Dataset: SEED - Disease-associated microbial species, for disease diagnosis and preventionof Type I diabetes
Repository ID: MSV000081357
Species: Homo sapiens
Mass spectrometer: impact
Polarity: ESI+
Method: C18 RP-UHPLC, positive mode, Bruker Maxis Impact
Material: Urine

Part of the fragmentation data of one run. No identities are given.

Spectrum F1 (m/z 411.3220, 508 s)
m/z (Th),height (%)
411.237,4
411.321,100

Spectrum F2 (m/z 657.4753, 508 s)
m/z (Th),height (%)
333.179,1
337.113,1
339.119,1
340.123,1
361.213,1
545.371,1
611.429,3
653.898,1
654.409,1
654.455,2
654.911,1
655.367,1
655.462,4
655.825,1
657.476,100

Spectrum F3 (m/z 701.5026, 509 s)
m/z (Th),height (%)
310.293,1
337.115,1
365.148,1
697.984,1
698.469,2
699.402,1
699.497,2
701.503,100

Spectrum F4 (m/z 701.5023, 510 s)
m/z (Th),height (%)
226.958,2
337.120,1
365.146,5
697.977,1
698.427,2
698.502,4
698.976,1
699.375,1
699.485,9
699.984,2
701.503,100

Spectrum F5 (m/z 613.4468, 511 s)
m/z (Th),height (%)
261.139,1
310.291,1
317.184,4
337.116,1
561.388,1
610.393,1
610.446,1
611.321,1
611.426,26
611.928,12
613.446,100

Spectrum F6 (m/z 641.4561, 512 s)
m/z (Th),height (%)
117.096,1
175.134,1
305.167,5
313.213,1
325.210,7
326.218,1
337.117,3
338.119,1
447.302,1
637.914,1
638.374,1
638.431,2
638.475,2
638.935,1
639.454,4
639.903,1
641.455,100

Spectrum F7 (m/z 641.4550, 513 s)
m/z (Th),height (%)
117.095,1
175.137,1
233.181,1
305.173,2
325.206,3
326.208,1
337.114,2
338.121,1
638.432,2
638.947,1
639.447,3
639.932,1
641.454,100

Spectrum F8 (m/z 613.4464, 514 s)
m/z (Th),height (%)
315.162,3
317.182,22
318.185,3
545.351,2
546.382,2
561.374,4
561.877,2
609.861,3
609.909,2
610.356,4
610.432,7
611.424,36
611.760,2
611.845,2
611.921,22
613.445,100

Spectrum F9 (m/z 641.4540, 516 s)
m/z (Th),height (%)
117.094,1
305.169,1
325.209,2
337.111,1
389.263,1
447.306,1
505.351,1
638.443,1
639.458,1
641.455,100

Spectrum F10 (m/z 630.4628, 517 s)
m/z (Th),height (%)
117.093,46
175.137,23
233.181,15
255.166,17
314.210,16
317.183,14
331.220,25
371.252,16
389.263,55
390.266,17
447.307,37
505.350,33
563.386,16
621.439,28
622.444,14
627.457,100
627.941,26
628.471,47

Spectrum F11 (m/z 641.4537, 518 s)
m/z (Th),height (%)
157.108,1
175.138,1
305.165,2
325.209,1
331.219,1
337.115,1
389.258,1
447.302,1
571.413,1
639.452,1
641.455,100

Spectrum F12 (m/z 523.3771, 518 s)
m/z (Th),height (%)
322.878,4
331.222,5
520.374,8
521.299,10
521.361,25
523.375,100

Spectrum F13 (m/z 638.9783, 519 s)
m/z (Th),height (%)
117.095,30
199.138,41
233.182,24
305.170,51
325.210,92
326.208,24
337.115,71
505.351,43
563.388,35
571.419,48
621.447,39
635.454,82
635.509,48
636.422,40
636.466,49
636.511,43
637.366,39
637.453,100

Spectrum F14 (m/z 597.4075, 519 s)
m/z (Th),height (%)
180.110,4
261.140,33
337.120,4
485.367,6
574.410,7
594.410,12
594.452,8
595.353,6
595.436,13
597.411,100

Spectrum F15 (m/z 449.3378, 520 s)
m/z (Th),height (%)
161.137,5
362.268,9
446.327,9
447.329,23
449.338,100

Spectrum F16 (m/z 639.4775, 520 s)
m/z (Th),height (%)
117.094,19
157.106,20
199.138,27
305.163,60
325.207,100
326.210,22
337.117,63
338.118,29
503.336,20
505.363,25
563.393,21
571.407,32
636.404,26
636.455,41
636.502,30
637.452,81
637.517,72
639.476,65

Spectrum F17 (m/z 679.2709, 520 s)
m/z (Th),height (%)
337.074,3
337.115,43
338.121,10
365.148,100
366.152,22
367.157,3
675.512,3
675.968,5
676.473,8
676.963,3
677.471,19

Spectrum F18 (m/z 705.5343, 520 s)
m/z (Th),height (%)
226.960,4
337.114,2
365.146,32
366.151,5
542.463,2
543.464,2
571.412,2
651.360,3
701.537,2
702.499,6
702.552,6
703.388,3
703.463,10
703.516,14
703.951,2
705.533,100

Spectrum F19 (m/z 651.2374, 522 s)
m/z (Th),height (%)
337.115,100
338.119,23
648.446,5
648.948,3
649.448,7

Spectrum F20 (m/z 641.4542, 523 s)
m/z (Th),height (%)
157.129,2
305.168,18
306.170,2
317.180,4
318.181,2
325.208,20
326.211,4
337.115,13
338.119,2
590.404,2
591.398,2
637.927,2
638.449,6
638.916,3
639.410,7
639.454,7
639.937,3
641.459,100

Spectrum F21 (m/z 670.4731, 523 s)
m/z (Th),height (%)
90.978,1
117.092,1
325.207,3
365.149,5
366.141,1
640.440,2
667.399,5
667.468,6
667.528,12
667.951,2
668.414,2
668.477,4
668.536,5
670.476,100

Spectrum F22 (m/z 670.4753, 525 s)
m/z (Th),height (%)
90.979,1
117.095,1
255.166,1
325.207,1
365.146,2
366.148,1
447.315,1
505.352,1
640.449,1
667.478,3
667.527,4
667.923,1
668.404,1
668.458,1
668.541,2
668.956,1
670.476,100

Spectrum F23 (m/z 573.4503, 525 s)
m/z (Th),height (%)
261.117,2
322.876,1
337.115,5
365.146,3
443.348,1
570.413,2
570.460,2
571.430,7
571.888,1
573.450,100

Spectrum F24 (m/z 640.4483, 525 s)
m/z (Th),height (%)
133.092,5
305.166,12
322.882,6
325.208,17
326.209,4
337.116,14
529.398,3
590.404,7
604.426,3
637.389,11
637.445,13
637.518,12
637.937,3
638.429,18
638.522,4
638.937,6
640.444,100

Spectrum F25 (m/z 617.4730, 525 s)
m/z (Th),height (%)
262.137,1
317.180,9
318.186,1
319.195,1
320.199,1
321.260,1
337.114,3
393.978,3
413.991,2
415.995,1
456.003,2
476.003,2
478.001,4
540.023,9
558.034,3
614.479,4
615.465,11
617.477,100

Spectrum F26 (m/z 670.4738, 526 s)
m/z (Th),height (%)
117.093,1
389.260,1
667.409,1
667.475,1
667.522,2
668.417,1
668.461,1
668.542,1
668.971,1
670.475,100

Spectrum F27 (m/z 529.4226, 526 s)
m/z (Th),height (%)
509.354,1
526.396,2
526.440,1
526.473,2
527.408,6
529.421,100

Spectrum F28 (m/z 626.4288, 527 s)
m/z (Th),height (%)
281.148,2
317.181,2
491.327,2
541.023,4
603.429,5
603.925,3
604.428,2
622.050,2
623.050,44
623.367,5
623.420,7
623.882,2
624.053,12
624.446,4
624.496,3
626.429,100

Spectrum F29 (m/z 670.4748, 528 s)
m/z (Th),height (%)
117.095,1
175.138,1
389.262,1
407.216,1
447.314,1
505.351,1
667.409,1
667.451,1
667.525,1
668.538,1
670.475,100

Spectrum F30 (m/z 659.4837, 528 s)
m/z (Th),height (%)
117.095,33
157.126,10
175.137,30
233.184,11
305.162,25
313.208,12
371.254,10
389.261,36
447.306,31
448.311,9
505.348,37
563.391,15
564.388,11
619.419,10
621.429,11
656.456,15
657.505,100
659.479,38

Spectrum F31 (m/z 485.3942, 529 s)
m/z (Th),height (%)
337.112,2
443.303,2
482.380,2
483.337,3
483.372,5
485.394,100

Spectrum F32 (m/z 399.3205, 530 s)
m/z (Th),height (%)
337.112,2
397.338,26
399.319,100

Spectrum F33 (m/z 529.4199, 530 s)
m/z (Th),height (%)
526.404,2
526.470,3
527.404,11
529.422,100

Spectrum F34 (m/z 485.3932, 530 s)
m/z (Th),height (%)
437.348,1
483.365,4
483.452,1
485.394,100

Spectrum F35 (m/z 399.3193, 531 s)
m/z (Th),height (%)
337.113,4
397.233,2
397.303,4
397.340,29
399.319,100

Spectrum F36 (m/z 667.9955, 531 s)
m/z (Th),height (%)
117.096,58
175.139,32
186.128,24
311.303,24
313.204,25
325.211,26
337.116,23
365.146,33
389.261,27
407.219,27
447.307,44
459.340,24
524.514,27
563.401,36
621.438,36
664.478,25
665.407,33
665.516,100

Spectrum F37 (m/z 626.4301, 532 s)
m/z (Th),height (%)
226.961,4
317.180,3
325.208,3
337.121,8
541.019,8
603.421,7
603.930,3
622.914,3
623.050,100
623.431,19
623.504,6
623.903,4
623.949,3
624.052,25
624.371,5
624.429,8
624.913,5
626.429,95

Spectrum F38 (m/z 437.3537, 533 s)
m/z (Th),height (%)
107.090,3
119.086,5
121.105,3
135.123,3
149.101,4
177.168,6
184.898,4
187.153,3
287.243,8
419.346,4
435.289,6
435.338,6
437.354,100

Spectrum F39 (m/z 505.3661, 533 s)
m/z (Th),height (%)
249.115,4
420.832,4
437.350,3
461.346,17
463.366,5
464.362,2
481.380,5
502.366,6
502.862,3
503.293,2
503.347,12
505.365,100

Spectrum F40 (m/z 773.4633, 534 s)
m/z (Th),height (%)
337.114,32
338.117,7
459.337,100
460.339,35
461.342,5
770.550,2
771.501,3
771.570,3

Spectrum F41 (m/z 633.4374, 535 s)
m/z (Th),height (%)
101.063,3
158.969,5
226.956,7
333.181,3
333.212,4
337.115,4
365.145,3
520.791,3
608.381,3
630.428,13
630.946,6
631.443,48
633.438,100

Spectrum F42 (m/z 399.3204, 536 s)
m/z (Th),height (%)
133.106,2
147.121,2
163.083,2
291.279,2
397.308,5
399.321,100

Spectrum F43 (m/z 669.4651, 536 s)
m/z (Th),height (%)
115.079,2
226.958,2
325.206,5
365.146,7
387.255,2
459.335,9
619.434,3
666.370,2
666.409,2
666.449,4
666.522,4
666.766,8
667.095,6
667.458,10
667.525,11
667.758,3
667.906,2
669.467,100

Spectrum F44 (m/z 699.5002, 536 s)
m/z (Th),height (%)
117.094,1
226.962,2
233.184,2
261.121,2
267.163,1
337.121,2
349.193,3
401.236,3
459.334,3
460.334,2
505.346,1
696.432,1
696.478,2
696.980,2
697.413,1
697.483,8
697.989,4
699.497,100

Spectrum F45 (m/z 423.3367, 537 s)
m/z (Th),height (%)
90.982,11
153.002,8
158.969,6
180.995,11
222.911,11
240.926,20
262.910,5
365.153,7
423.335,100

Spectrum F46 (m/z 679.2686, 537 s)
m/z (Th),height (%)
337.115,53
338.118,10
365.147,100
366.149,21
367.147,4
675.471,3
675.969,4
676.464,4
676.513,2
677.460,6

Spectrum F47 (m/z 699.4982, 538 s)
m/z (Th),height (%)
117.093,1
226.958,1
337.111,1
349.192,2
389.258,1
401.243,1
447.314,1
506.355,1
696.469,2
696.976,1
697.473,3
697.983,1
699.496,100

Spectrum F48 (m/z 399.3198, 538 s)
m/z (Th),height (%)
109.105,3
135.120,2
157.106,4
159.120,2
163.079,2
173.140,2
365.334,3
383.344,5
397.303,3
397.339,3
399.319,100

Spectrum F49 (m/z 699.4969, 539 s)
m/z (Th),height (%)
117.094,1
349.193,1
389.263,1
401.237,1
447.302,1
505.344,1
621.434,1
679.478,1
696.462,1
697.476,1
697.979,1
699.497,100

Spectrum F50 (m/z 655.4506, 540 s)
m/z (Th),height (%)
87.047,2
305.166,7
306.167,2
311.304,3
337.063,2
337.114,35
338.119,39
339.122,7
365.143,2
632.447,6
632.960,3
641.947,1
652.086,3
652.432,8
652.758,3
652.939,5
653.454,15
655.452,100

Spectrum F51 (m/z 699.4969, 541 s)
m/z (Th),height (%)
117.095,1
389.262,1
447.304,1
505.350,1
563.393,1
697.481,1
699.496,100

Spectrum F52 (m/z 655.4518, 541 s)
m/z (Th),height (%)
305.163,4
311.300,2
337.114,39
338.118,47
339.120,7
340.189,1
365.151,1
389.263,1
619.436,1
632.443,6
632.952,4
633.450,4
652.429,7
652.760,2
652.953,5
653.454,14
655.451,100

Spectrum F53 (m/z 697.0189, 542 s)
m/z (Th),height (%)
117.095,77
157.109,27
157.125,23
175.137,41
186.128,27
215.153,25
313.204,31
331.221,28
389.262,74
401.240,40
447.303,60
505.350,55
563.391,58
621.434,59
679.481,43
693.473,100
694.478,78
695.486,81

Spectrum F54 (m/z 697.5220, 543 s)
m/z (Th),height (%)
115.076,24
117.094,60
186.133,26
233.179,31
313.212,26
331.214,25
389.264,66
401.241,37
447.303,86
448.307,30
505.348,50
506.355,43
563.392,44
621.435,45
679.483,24
694.477,100
695.409,33
695.481,62

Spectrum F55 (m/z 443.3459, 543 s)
m/z (Th),height (%)
233.090,4
259.039,4
315.108,6
333.117,7
389.183,17
440.353,6
441.351,9
441.392,7
443.347,100

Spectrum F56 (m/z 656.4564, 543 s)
m/z (Th),height (%)
158.969,8
226.957,9
305.164,37
337.114,32
338.120,49
339.121,39
340.124,10
365.147,13
632.450,19
632.950,8
653.455,67
653.949,28
654.453,48
654.950,21
656.454,100

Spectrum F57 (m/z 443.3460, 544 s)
m/z (Th),height (%)
90.981,3
177.034,3
179.071,3
259.043,4
315.104,4
333.119,3
371.169,3
389.186,7
440.372,9
441.329,5
441.379,7
443.347,100

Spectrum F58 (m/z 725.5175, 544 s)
m/z (Th),height (%)
158.971,4
593.344,4
621.347,4
622.354,4
679.469,4
722.501,9
722.537,7
723.410,16
723.524,16
725.513,100

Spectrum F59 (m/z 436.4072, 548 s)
m/z (Th),height (%)
184.896,2
287.246,5
301.224,2
436.408,100

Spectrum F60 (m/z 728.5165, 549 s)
m/z (Th),height (%)
175.138,1
447.302,1
505.342,1
599.444,3
600.446,1
698.487,1
724.489,2
724.986,12
725.423,2
725.509,20
725.742,1
725.850,19
725.990,3
726.186,14
726.519,7
726.855,3
726.995,1
728.517,100
